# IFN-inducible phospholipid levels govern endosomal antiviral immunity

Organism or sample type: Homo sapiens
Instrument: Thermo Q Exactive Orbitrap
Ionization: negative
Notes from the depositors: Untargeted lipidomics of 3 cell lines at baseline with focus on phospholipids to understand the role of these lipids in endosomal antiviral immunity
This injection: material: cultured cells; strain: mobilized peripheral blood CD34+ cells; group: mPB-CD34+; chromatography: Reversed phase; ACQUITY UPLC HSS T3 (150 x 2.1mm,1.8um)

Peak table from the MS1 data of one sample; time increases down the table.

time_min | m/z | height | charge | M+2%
1.78 | 242.081 | 4.1e3 | - | -
1.78 | 271.193 | 3.9e3 | - | -
1.79 | 273.847 | 4.2e3 | - | -
1.80 | 159.067 | 1.3e4 | - | -
1.80 | 212.104 | 9.6e3 | - | -
1.80 | 255.248 | 4.8e3 | - | -
1.80 | 223.109 | 4.6e3 | - | -
1.80 | 230.105 | 3.9e3 | - | -
1.81 | 257.177 | 1.5e4 | - | -
1.81 | 222.125 | 1.1e4 | - | -
1.81 | 207.114 | 8.8e3 | - | -
1.81 | 250.121 | 7.5e3 | - | -
1.81 | 189.864 | 6.6e3 | - | -
1.81 | 206.851 | 6.3e3 | - | -
1.81 | 296.887 | 5.3e3 | - | -
1.81 | 221.082 | 4.1e3 | - | -
1.81 | 239.068 | 4.1e3 | - | -
1.81 | 183.067 | 4.0e3 | - | -
1.81 | 207.125 | 3.8e3 | - | -
1.82 | 236.097 | 6.2e3 | - | -
1.82 | 184.859 | 4.4e3 | - | -
1.82 | 280.922 | 4.3e3 | - | -
1.83 | 593.190 | 1.3e4 | - | -
1.83 | 180.078 | 7.9e3 | - | -
1.83 | 186.122 | 5.1e3 | - | -
1.84 | 150.889 | 9.8e3 | - | -
1.84 | 336.880 | 7.7e3 | - | -
1.84 | 210.849 | 7.2e3 | - | -
1.84 | 193.087 | 5.7e3 | - | -
1.84 | 180.856 | 5.6e3 | - | -
1.84 | 208.849 | 5.3e3 | - | -
1.84 | 264.137 | 3.9e3 | - | -
1.85 | 157.061 | 5.7e3 | - | -
1.85 | 291.009 | 4.5e3 | - | -
1.85 | 402.997 | 4.0e3 | - | -
1.85 | 380.177 | 2.7e4 | - | -
1.85 | 209.155 | 2.3e4 | - | -
1.85 | 253.146 | 2.1e4 | - | -
1.85 | 177.860 | 1.4e4 | - | -
1.85 | 182.862 | 9.9e3 | - | -
1.85 | 182.857 | 7.0e3 | - | -
1.85 | 373.012 | 5.3e3 | - | -
1.85 | 314.898 | 3.9e3 | - | -
1.86 | 214.852 | 5.1e3 | - | -
1.86 | 315.183 | 3.8e3 | - | -
1.87 | 153.103 | 3.3e4 | - | -
1.87 | 344.930 | 5.3e3 | - | -
1.88 | 178.884 | 6.9e3 | - | -
1.88 | 437.854 | 5.7e3 | - | -
1.88 | 354.853 | 4.4e3 | - | -
1.89 | 174.861 | 1.3e4 | - | -
1.89 | 195.078 | 5.3e3 | - | -
1.89 | 197.082 | 4.7e3 | - | -
1.89 | 199.109 | 4.3e3 | - | -
1.89 | 180.103 | 4.3e3 | - | -
1.89 | 164.071 | 4.2e3 | - | -
1.89 | 237.136 | 4.2e3 | - | -
1.91 | 211.851 | 4.4e3 | - | -
1.91 | 190.986 | 4.2e3 | - | -
1.91 | 440.874 | 4.1e3 | - | -
1.91 | 195.103 | 4.0e3 | - | -
1.91 | 223.146 | 7.4e3 | - | -
1.91 | 209.850 | 7.0e3 | - | -
1.91 | 232.110 | 4.4e3 | - | -
1.91 | 240.944 | 4.4e3 | - | -
1.91 | 277.168 | 4.0e3 | - | -
1.92 | 202.903 | 4.7e3 | - | -
1.92 | 400.856 | 4.1e3 | - | -
1.92 | 251.203 | 4.0e3 | - | -
1.92 | 205.160 | 3.8e3 | - | -
1.93 | 152.886 | 4.4e3 | - | -
1.93 | 198.078 | 3.9e3 | - | -
1.94 | 196.895 | 1.4e4 | - | -
1.94 | 384.179 | 3.9e3 | - | -
1.95 | 256.877 | 4.5e3 | - | -
1.96 | 152.082 | 7.3e3 | - | -
1.96 | 338.837 | 4.0e3 | - | -
1.96 | 243.197 | 3.9e3 | - | -
1.96 | 226.145 | 3.8e3 | - | -
1.97 | 153.103 | 3.1e4 | - | -
1.97 | 180.859 | 2.1e4 | - | -
1.97 | 191.083 | 5.9e3 | - | -
1.97 | 281.213 | 5.4e3 | - | -
1.97 | 177.067 | 4.2e3 | - | -
1.97 | 271.193 | 3.9e3 | - | -
1.97 | 214.847 | 3.8e3 | - | -
1.98 | 233.105 | 4.6e3 | - | -
1.98 | 273.137 | 4.2e3 | - | -
1.98 | 289.169 | 4.0e3 | - | -
1.98 | 260.141 | 4.0e3 | - | -
1.99 | 176.859 | 9.9e3 | - | -
1.99 | 214.906 | 6.7e3 | - | -
1.99 | 343.214 | 5.0e3 | - | -
1.99 | 160.976 | 4.8e3 | - | -
2.00 | 211.098 | 4.3e3 | - | -
2.01 | 252.897 | 4.5e3 | - | -
2.01 | 255.161 | 4.1e3 | - | -
2.01 | 199.893 | 5.2e3 | - | -
2.01 | 270.976 | 5.1e3 | - | -
2.02 | 254.927 | 4.3e3 | - | -
2.03 | 241.073 | 4.8e3 | - | -
2.04 | 216.990 | 5.1e3 | - | -
2.04 | 255.248 | 4.5e3 | - | -
2.04 | 151.070 | 4.2e3 | - | -
2.05 | 347.041 | 4.9e3 | - | -
2.05 | 246.126 | 3.8e3 | - | -
2.05 | 266.152 | 4.4e3 | - | -
2.05 | 190.986 | 4.2e3 | - | -
2.07 | 254.960 | 9.4e3 | - | -
2.07 | 255.248 | 4.9e3 | - | -
2.08 | 153.103 | 3.5e4 | - | -
2.08 | 231.126 | 7.8e3 | - | -
2.08 | 287.152 | 5.3e3 | - | -
2.08 | 171.114 | 4.7e3 | - | -
2.09 | 249.137 | 5.8e3 | - | -
2.09 | 238.157 | 4.5e3 | - | -
2.09 | 161.083 | 4.2e3 | - | -
2.09 | 380.853 | 3.9e3 | - | -
2.10 | 168.920 | 4.7e3 | - | -
2.10 | 370.827 | 4.4e3 | - | -
2.10 | 186.122 | 4.1e3 | - | -
2.11 | 195.103 | 4.3e3 | - | -
2.12 | 178.859 | 1.3e4 | - | -
2.12 | 298.248 | 3.8e3 | - | -
2.13 | 237.187 | 4.2e3 | - | -
2.13 | 226.120 | 3.8e3 | - | -
2.14 | 179.857 | 4.3e3 | - | -
2.15 | 243.197 | 4.4e3 | - | -
2.15 | 219.000 | 3.9e3 | - | -
2.15 | 165.055 | 5.3e3 | - | -
2.17 | 229.110 | 9.9e3 | - | -
2.17 | 211.063 | 4.6e3 | - | -
2.17 | 283.168 | 4.7e3 | - | -
2.18 | 343.214 | 2.3e4 | 1 | -
2.18 | 320.915 | 4.2e3 | - | -
2.18 | 362.902 | 4.0e3 | - | -
2.18 | 201.078 | 4.0e3 | - | -
2.19 | 207.125 | 4.3e3 | - | -
2.19 | 340.860 | 4.3e3 | - | -
2.19 | 299.260 | 4.0e3 | - | -
2.19 | 273.137 | 3.9e3 | - | -
2.20 | 160.976 | 6.0e3 | - | -
2.22 | 191.984 | 1.5e4 | - | -
2.22 | 255.220 | 5.2e3 | - | -
2.22 | 211.850 | 3.8e3 | - | -
2.23 | 312.836 | 5.1e3 | - | -
2.23 | 214.153 | 4.3e3 | - | -
2.23 | 216.115 | 3.9e3 | - | -
2.24 | 215.166 | 1.6e4 | - | -
2.24 | 272.850 | 6.9e3 | - | -
2.24 | 436.856 | 4.6e3 | - | -
2.24 | 210.932 | 4.5e3 | - | -
2.24 | 271.942 | 4.1e3 | - | -
2.24 | 156.056 | 4.0e3 | - | -
2.24 | 253.146 | 4.0e3 | - | -
2.24 | 232.110 | 3.9e3 | - | -
2.26 | 166.040 | 1.7e4 | - | -
2.26 | 225.063 | 1.7e4 | - | -
2.26 | 155.071 | 1.2e4 | - | -
2.26 | 150.009 | 8.9e3 | - | -
2.26 | 177.078 | 7.2e3 | - | -
2.26 | 161.083 | 4.4e3 | - | -
2.26 | 251.115 | 4.4e3 | - | -
2.26 | 164.071 | 4.3e3 | - | -
2.26 | 200.137 | 4.1e3 | - | -
2.26 | 230.105 | 4.0e3 | - | -
2.27 | 223.029 | 3.7e4 | - | -
2.27 | 241.040 | 6.9e3 | - | -
2.27 | 209.119 | 5.3e3 | - | -
2.27 | 241.073 | 5.1e3 | - | -
2.27 | 1380.996 | 4.1e3 | - | -
2.27 | 295.265 | 4.0e3 | - | -
2.28 | 157.052 | 1.0e4 | - | -
2.28 | 198.089 | 4.2e3 | - | -
2.28 | 195.139 | 3.8e3 | - | -
2.29 | 205.110 | 1.6e4 | - | -
2.29 | 204.114 | 1.3e4 | - | -
2.29 | 209.130 | 1.2e4 | - | -
2.29 | 193.110 | 7.3e3 | - | -
2.29 | 235.121 | 7.0e3 | - | -
2.29 | 243.126 | 5.9e3 | - | -
2.29 | 177.103 | 5.8e3 | - | -
2.29 | 154.106 | 4.8e3 | - | -
2.29 | 188.093 | 4.4e3 | - | -
2.29 | 256.121 | 3.9e3 | - | -
2.30 | 246.982 | 6.4e3 | - | -
2.30 | 221.105 | 5.6e3 | - | -
2.30 | 211.098 | 3.8e3 | - | -
2.31 | 268.984 | 2.9e4 | - | -
2.31 | 312.974 | 2.1e4 | - | -
2.32 | 188.866 | 6.6e3 | - | -
2.32 | 239.130 | 4.8e3 | - | -
2.32 | 195.103 | 3.8e3 | - | -
2.33 | 151.070 | 4.1e3 | - | -
2.34 | 202.026 | 1.4e4 | - | -
2.34 | 212.850 | 9.7e3 | - | -
2.34 | 160.976 | 7.2e3 | - | -
2.34 | 291.009 | 5.3e3 | - | -
2.34 | 212.130 | 4.9e3 | - | -
2.35 | 186.122 | 4.1e3 | - | -
2.35 | 385.966 | 3.9e3 | - | -
2.36 | 224.141 | 8.2e3 | - | -
2.36 | 171.114 | 4.9e3 | - | -
2.36 | 161.083 | 4.2e3 | - | -
2.36 | 296.163 | 3.9e3 | - | -
2.37 | 237.136 | 4.4e3 | - | -
2.37 | 175.029 | 4.0e3 | - | -
2.38 | 289.168 | 4.9e3 | - | -
2.38 | 228.169 | 4.0e3 | - | -
2.38 | 151.087 | 2.0e4 | - | -
2.38 | 192.114 | 1.2e4 | - | -
2.38 | 258.137 | 4.8e3 | - | -
2.38 | 222.089 | 4.3e3 | - | -
2.38 | 264.137 | 4.2e3 | - | -
2.39 | 211.146 | 7.1e3 | - | -
2.39 | 168.114 | 5.8e3 | - | -
2.40 | 301.168 | 4.1e3 | - | -
2.40 | 362.902 | 3.9e3 | - | -
2.41 | 354.853 | 4.9e3 | - | -
2.41 | 440.949 | 4.4e3 | - | -
2.42 | 273.847 | 6.3e3 | - | -
2.42 | 224.105 | 4.9e3 | - | -
2.43 | 270.147 | 6.9e3 | - | -
2.43 | 273.137 | 4.2e3 | - | -
2.43 | 202.109 | 4.0e3 | - | -
2.45 | 274.905 | 5.7e3 | - | -
2.45 | 188.011 | 6.6e3 | - | -
2.46 | 513.257 | 8.0e3 | - | -
2.47 | 453.236 | 6.4e3 | - | -
2.47 | 158.090 | 5.2e3 | - | -
2.48 | 156.981 | 4.0e3 | - | -
2.48 | 228.161 | 4.0e3 | - | -
2.49 | 235.979 | 1.9e4 | - | -
2.49 | 221.130 | 6.1e3 | - | -
2.49 | 230.105 | 4.3e3 | - | -
2.51 | 256.201 | 4.1e3 | - | -
2.51 | 1265.984 | 4.0e3 | - | -
2.51 | 183.114 | 2.1e4 | - | -
2.51 | 226.120 | 4.7e3 | - | -
2.52 | 252.136 | 5.1e3 | - | -
2.52 | 155.046 | 4.7e3 | - | -
2.53 | 169.051 | 4.1e3 | - | -
2.55 | 220.996 | 1.3e4 | - | -
2.55 | 295.913 | 7.8e3 | - | -
2.55 | 186.078 | 5.0e3 | - | -
2.55 | 181.062 | 4.5e3 | - | -
2.56 | 206.094 | 1.1e4 | - | -
2.56 | 188.083 | 1.0e4 | - | -
2.56 | 257.152 | 8.2e3 | - | -
2.56 | 237.975 | 6.7e3 | - | -
2.56 | 165.019 | 6.1e3 | - | -
2.56 | 238.871 | 5.4e3 | - | -
2.56 | 237.872 | 4.5e3 | - | -
2.56 | 186.114 | 4.5e3 | - | -
2.56 | 190.986 | 3.9e3 | - | -
2.56 | 150.001 | 2.4e4 | - | -
2.56 | 513.257 | 8.5e3 | - | -
2.56 | 178.943 | 4.7e3 | - | -
2.56 | 289.168 | 4.5e3 | - | -
2.56 | 158.072 | 4.2e3 | - | -
2.57 | 355.851 | 5.5e3 | - | -
2.58 | 238.970 | 1.8e4 | - | -
2.58 | 377.916 | 8.5e3 | - | -
2.58 | 298.248 | 4.5e3 | - | -
2.58 | 284.163 | 4.1e3 | - | -
2.58 | 161.935 | 5.3e3 | - | -
2.59 | 222.089 | 4.4e3 | - | -
2.59 | 273.847 | 4.0e3 | - | -
2.59 | 175.029 | 4.0e3 | - | -
2.60 | 176.083 | 2.1e4 | - | -
2.60 | 217.110 | 1.3e4 | - | -
2.60 | 220.110 | 9.3e3 | - | -
2.60 | 219.126 | 6.4e3 | - | -
2.60 | 393.964 | 4.7e3 | - | -
2.61 | 164.046 | 5.6e3 | - | -
2.61 | 177.067 | 4.7e3 | - | -
2.61 | 252.136 | 4.4e3 | - | -
2.61 | 314.898 | 4.1e3 | - | -
2.61 | 283.168 | 4.1e3 | - | -
2.61 | 200.094 | 3.9e3 | - | -
2.61 | 241.073 | 3.8e3 | - | -
2.62 | 271.193 | 9.4e3 | - | -
2.62 | 240.910 | 3.9e3 | - | -
2.63 | 174.992 | 2.4e4 | - | -
2.63 | 203.024 | 2.4e4 | - | -
2.63 | 458.922 | 4.2e3 | - | -
2.63 | 362.902 | 3.9e3 | - | -
2.63 | 168.920 | 3.8e3 | - | -
2.64 | 376.918 | 6.1e3 | - | -
2.64 | 231.136 | 5.1e3 | - | -
2.64 | 243.136 | 4.9e3 | - | -
2.64 | 205.099 | 4.1e3 | - | -
2.64 | 159.015 | 3.9e3 | - | -
2.65 | 212.911 | 1.6e4 | - | -
2.65 | 219.008 | 7.4e3 | - | -
2.65 | 418.883 | 5.9e3 | - | -
2.65 | 260.964 | 4.8e3 | - | -
2.65 | 287.152 | 4.4e3 | - | -
2.65 | 226.145 | 4.1e3 | - | -
2.65 | 249.150 | 3.9e3 | - | -
2.66 | 276.942 | 1.6e4 | - | -
2.66 | 224.028 | 9.4e3 | - | -
2.66 | 168.078 | 7.0e3 | - | -
2.66 | 179.094 | 6.1e3 | - | -
2.66 | 160.051 | 5.4e3 | - | -
2.66 | 243.161 | 5.3e3 | - | -
2.66 | 237.187 | 5.3e3 | - | -
2.66 | 408.172 | 4.9e3 | - | -
2.66 | 239.141 | 4.7e3 | - | -
2.66 | 204.078 | 3.9e3 | - | -
2.66 | 277.168 | 3.9e3 | - | -
2.67 | 285.121 | 1.6e4 | - | -
2.67 | 230.140 | 1.3e4 | - | -
2.67 | 171.067 | 1.3e4 | - | -
2.67 | 269.152 | 1.1e4 | - | -
2.67 | 202.099 | 1.1e4 | - | -
2.67 | 189.078 | 1.0e4 | - | -
2.67 | 241.040 | 9.9e3 | - | -
2.67 | 197.130 | 7.0e3 | - | -
2.67 | 238.120 | 6.4e3 | - | -
2.67 | 153.092 | 4.7e3 | - | -
2.69 | 211.095 | 3.4e4 | - | -
2.69 | 153.103 | 3.4e4 | - | -
2.69 | 287.083 | 2.8e4 | - | -
2.69 | 306.053 | 2.1e4 | - | -
2.69 | 305.055 | 1.5e4 | - | -
2.69 | 236.141 | 1.2e4 | - | -
2.69 | 208.110 | 1.1e4 | - | -
2.69 | 182.093 | 9.8e3 | - | -
2.69 | 262.063 | 9.4e3 | - | -
2.69 | 165.103 | 7.6e3 | - | -
2.69 | 216.125 | 7.6e3 | - | -
2.69 | 259.050 | 6.6e3 | - | -
2.69 | 416.024 | 6.4e3 | - | -
2.69 | 243.034 | 5.7e3 | - | -
2.69 | 249.137 | 5.7e3 | - | -
2.69 | 401.074 | 5.4e3 | - | -
2.69 | 171.114 | 5.2e3 | - | -
2.69 | 383.102 | 4.9e3 | - | -
2.69 | 183.067 | 4.9e3 | - | -
2.69 | 297.006 | 4.8e3 | - | -
2.69 | 195.103 | 4.0e3 | - | -
2.69 | 197.082 | 3.9e3 | - | -
2.69 | 201.021 | 3.9e3 | - | -
2.69 | 202.109 | 3.9e3 | - | -
2.70 | 321.066 | 2.2e4 | - | -
2.70 | 358.945 | 9.8e3 | - | -
2.70 | 179.102 | 7.5e3 | - | -
2.70 | 271.105 | 7.5e3 | - | -
2.70 | 178.062 | 6.8e3 | - | -
2.70 | 251.116 | 5.1e3 | - | -
2.70 | 202.903 | 4.9e3 | - | -
2.70 | 292.916 | 4.2e3 | - | -
2.70 | 232.110 | 3.9e3 | - | -
2.71 | 198.114 | 5.3e3 | - | -
2.72 | 211.063 | 4.1e3 | - | -
2.72 | 174.934 | 4.1e3 | - | -
2.73 | 248.141 | 9.1e3 | - | -
2.73 | 189.008 | 9.0e3 | - | -
2.73 | 253.146 | 4.4e3 | - | -
2.73 | 193.087 | 4.3e3 | - | -
2.73 | 218.094 | 4.1e3 | - | -
2.74 | 513.257 | 2.0e4 | - | -
2.74 | 499.242 | 7.6e3 | - | -
2.74 | 453.236 | 6.7e3 | - | -
2.74 | 251.203 | 4.8e3 | - | -
2.74 | 362.903 | 4.3e3 | - | -
2.74 | 1365.975 | 4.2e3 | - | -
2.74 | 256.121 | 3.9e3 | - | -
2.74 | 191.094 | 1.1e4 | - | -
2.74 | 234.126 | 7.9e3 | - | -
2.74 | 215.094 | 6.7e3 | - | -
2.74 | 237.975 | 4.4e3 | - | -
2.74 | 437.854 | 4.0e3 | - | -
2.75 | 208.951 | 1.0e4 | - | -
2.75 | 262.157 | 5.8e3 | - | -
2.75 | 289.169 | 4.1e3 | - | -
2.76 | 240.969 | 7.3e3 | - | -
2.76 | 255.220 | 5.5e3 | - | -
2.76 | 213.125 | 5.4e3 | - | -
2.76 | 459.920 | 5.2e3 | - | -
2.76 | 399.981 | 4.3e3 | - | -
2.76 | 347.041 | 4.0e3 | - | -
2.77 | 160.976 | 7.4e3 | - | -
2.77 | 165.078 | 4.7e3 | - | -
2.77 | 182.857 | 4.7e3 | - | -
2.77 | 379.949 | 4.3e3 | - | -
2.78 | 194.938 | 6.1e3 | - | -
2.78 | 178.960 | 4.1e3 | - | -
2.78 | 225.125 | 7.5e3 | - | -
2.78 | 191.083 | 4.6e3 | - | -
2.78 | 260.964 | 3.9e3 | - | -
2.78 | 311.137 | 3.9e3 | - | -
2.79 | 153.103 | 3.1e4 | 1 | -
2.79 | 169.123 | 9.1e3 | - | -
2.79 | 244.121 | 4.2e3 | - | -
2.79 | 161.083 | 4.2e3 | - | -
2.80 | 434.187 | 1.0e4 | - | -
2.80 | 294.915 | 6.8e3 | - | -
2.80 | 178.966 | 5.6e3 | - | -
